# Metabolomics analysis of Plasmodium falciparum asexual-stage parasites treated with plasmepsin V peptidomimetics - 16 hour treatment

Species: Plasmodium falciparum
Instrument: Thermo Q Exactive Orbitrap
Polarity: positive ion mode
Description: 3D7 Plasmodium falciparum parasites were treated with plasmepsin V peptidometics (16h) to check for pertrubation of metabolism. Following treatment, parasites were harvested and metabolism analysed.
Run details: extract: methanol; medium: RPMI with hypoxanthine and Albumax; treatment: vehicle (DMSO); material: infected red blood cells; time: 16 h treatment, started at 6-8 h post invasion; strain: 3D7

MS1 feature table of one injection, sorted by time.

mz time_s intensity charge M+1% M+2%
453.410 1138 6.6e4 - - -
441.958 1138 3.6e4 - - -
299.712 1138 3.5e4 - - -
718.947 1139 7.0e4 - - -
384.967 1139 5.3e4 - - -
223.096 1140 1.6e5 - - -
340.302 1141 1.0e5 2 46 -
740.929 1141 3.8e4 - - -
424.101 1143 2.1e5 1 14 -
150.026 1143 5.5e4 - - -
175.119 1143 4.1e4 - - -
838.896 1143 3.8e4 - - -
251.164 1144 7.7e4 - - -
332.257 1144 3.6e4 - - -
419.977 1145 1.1e5 - - -
400.939 1145 5.8e4 - - -
269.194 1145 3.4e4 - - -
294.206 1147 4.8e4 - - -
306.093 1148 9.4e4 - - -
272.233 1148 3.9e4 - - -
340.189 1150 7.0e4 - - -
453.409 1150 5.8e4 - - -
462.349 1150 4.8e4 - - -
285.241 1151 1.3e5 - - -
277.730 1153 4.2e4 - - -
340.340 1153 4.2e4 - - -
340.315 1155 7.1e4 - - -
306.075 1155 3.8e4 - - -
342.265 1159 4.8e4 - - -
213.178 1159 3.3e4 - - -
239.127 1160 6.7e4 - - -
249.205 1160 3.8e4 - - -
234.077 1161 7.1e4 - - -
212.074 1162 3.8e4 - - -
340.293 1163 6.8e4 - - -
302.565 1163 5.5e4 - - -
453.277 1164 6.4e4 - - -
340.338 1165 7.5e4 2 43 -
212.134 1165 3.4e4 - - -
340.192 1166 6.0e4 2 44 -
227.139 1166 3.9e4 - - -
229.181 1167 9.7e4 - - -
453.239 1167 4.2e4 - - -
393.312 1167 4.0e4 - - -
453.448 1173 3.4e4 - - -
340.327 1174 5.7e4 - - -
340.315 1175 5.4e4 - - -
227.136 1177 5.6e4 - - -
212.059 1177 4.7e4 - - -
497.336 1177 4.2e4 - - -
340.342 1178 7.6e4 - - -
177.957 1178 7.5e4 - - -
453.409 1178 6.2e4 - - -
212.136 1178 4.0e4 - - -
227.218 1184 4.9e4 - - -
698.542 1184 3.4e4 - - -
123.055 1186 3.4e4 - - -
351.249 1187 6.1e4 - - -
312.217 1189 4.0e4 - - -
130.966 1190 4.6e4 - - -
97.991 1193 2.2e5 - - -
372.249 1193 3.9e4 - - -
178.903 1194 4.0e4 - - -
435.331 1194 3.4e4 - - -
227.128 1194 3.8e4 - - -
300.203 1195 7.5e4 - - -
227.151 1195 4.7e4 - - -
302.898 1195 4.3e4 - - -
106.086 1195 3.4e4 - - -
218.984 1199 7.0e4 - - -
599.400 1199 6.2e4 - - -
526.373 1199 3.6e4 - - -
452.359 1200 5.1e4 - - -
340.314 1200 4.7e4 2 45 -
454.848 1200 3.9e4 - - -
413.790 1201 7.8e4 - - -
340.293 1202 6.8e4 - - -
340.203 1203 6.6e4 - - -
227.144 1203 3.5e4 - - -
340.717 1205 4.2e4 - - -
217.950 1206 4.7e4 - - -
205.154 1209 1.2e5 - - -
235.118 1209 8.6e4 - - -
227.199 1210 5.4e4 - - -
195.065 1210 4.7e4 - - -
462.349 1210 4.4e4 - - -
340.191 1211 7.9e4 2 38 -
302.565 1211 6.6e4 - - -
227.139 1211 4.1e4 - - -
453.239 1211 3.9e4 - - -
387.248 1211 3.6e4 - - -
146.081 1211 3.4e4 - - -
212.062 1211 3.4e4 - - -
571.848 1212 7.8e4 - - -
857.467 1212 4.6e4 - - -
167.107 1212 3.5e4 - - -
659.902 1213 1.2e5 - - -
714.892 1213 7.5e4 - - -
571.982 1213 7.0e4 3 54 -
612.766 1214 1.8e5 - - -
612.623 1214 1.4e5 - - -
612.835 1214 1.4e5 - - -
659.978 1214 1.3e5 - - -
779.698 1214 8.1e4 - - -
779.608 1214 6.7e4 - - -
857.771 1214 5.5e4 - - -
857.567 1214 4.3e4 - - -
714.640 1215 1.4e5 - - -
572.049 1215 1.1e5 - - -
660.055 1215 8.6e4 - - -
536.171 1215 6.0e4 - - -
612.694 1216 1.5e5 - - -
571.915 1216 1.2e5 - - -
779.336 1216 7.0e4 - - -
660.133 1216 4.8e4 - - -
612.478 1216 4.0e4 - - -
714.557 1217 1.1e5 - - -
612.980 1217 8.6e4 - - -
714.974 1217 7.6e4 - - -
857.267 1217 5.7e4 - - -
571.785 1217 5.5e4 3 130 -
536.298 1217 4.3e4 - - -
779.880 1217 4.2e4 - - -
659.748 1218 2.4e5 - - -
659.671 1218 1.5e5 - - -
659.593 1218 1.0e5 - - -
714.807 1218 7.8e4 - - -
857.365 1218 5.0e4 - - -
659.823 1219 1.6e5 - - -
612.908 1219 1.4e5 - - -
779.425 1219 1.0e5 - - -
779.516 1219 8.0e4 - - -
612.551 1219 6.8e4 2 60 -
613.122 1219 5.8e4 - - -
227.199 1219 4.1e4 - - -
779.789 1219 3.9e4 - - -
259.939 1219 3.4e4 - - -
714.725 1220 8.4e4 - - -
299.712 1221 4.2e4 - - -
572.181 1222 5.1e4 - - -
214.647 1223 6.8e4 - - -
195.968 1226 4.9e4 - - -
123.040 1228 4.0e4 - - -
378.955 1228 3.8e4 - - -
212.074 1229 3.4e4 - - -
312.217 1229 3.4e4 - - -
176.924 1230 3.4e4 - - -
185.128 1232 3.0e5 2 22 -
227.152 1232 3.9e4 - - -
302.565 1233 3.8e4 - - -
340.225 1236 9.9e4 - - -
340.326 1236 7.5e4 - - -
340.179 1236 6.4e4 - - -
128.070 1236 4.0e4 - - -
212.128 1236 3.6e4 - - -
227.212 1237 3.6e4 - - -
453.447 1237 3.5e4 - - -
162.929 1239 6.8e4 - - -
194.084 1240 3.6e4 - - -
340.315 1241 5.4e4 - - -
340.191 1244 6.5e4 2 34 -
453.409 1244 5.2e4 - - -
340.341 1249 4.5e4 2 43 -
263.910 1249 4.2e4 - - -
340.203 1254 3.8e4 2 50 -
96.957 1255 5.2e4 - - -
340.717 1256 3.3e4 - - -
265.111 1257 2.7e5 - - -
137.984 1257 4.2e4 - - -
266.114 1265 3.6e4 - - -
175.144 1268 5.3e4 - - -
453.409 1269 3.6e4 - - -
299.712 1270 4.1e4 - - -
298.187 1276 5.7e4 - - -
96.957 1281 5.1e4 - - -
304.937 1282 4.3e4 - - -
97.991 1290 2.8e5 - - -
139.018 1290 1.8e5 - - -
123.040 1290 4.0e4 - - -
281.920 1291 5.0e4 - - -
96.957 1292 4.9e4 - - -
123.594 1293 1.0e5 - - -
229.154 1294 5.0e4 - - -
100.112 1300 5.5e4 - - -
116.002 1300 4.1e4 - - -
171.959 1305 4.7e4 - - -
362.788 1310 4.6e4 - - -
337.899 1316 7.9e4 - - -
354.925 1316 4.7e4 - - -
100.112 1318 5.1e4 - - -
177.086 1320 5.2e4 - - -
160.181 1320 5.0e4 - - -
155.079 1321 9.6e4 - - -
230.081 1321 7.7e4 - - -
211.036 1321 5.8e4 - - -
189.054 1322 5.0e4 - - -
303.133 1322 5.0e4 - - -
344.185 1322 3.8e4 - - -
212.072 1323 1.1e5 1 10 -
274.959 1326 5.7e4 - - -
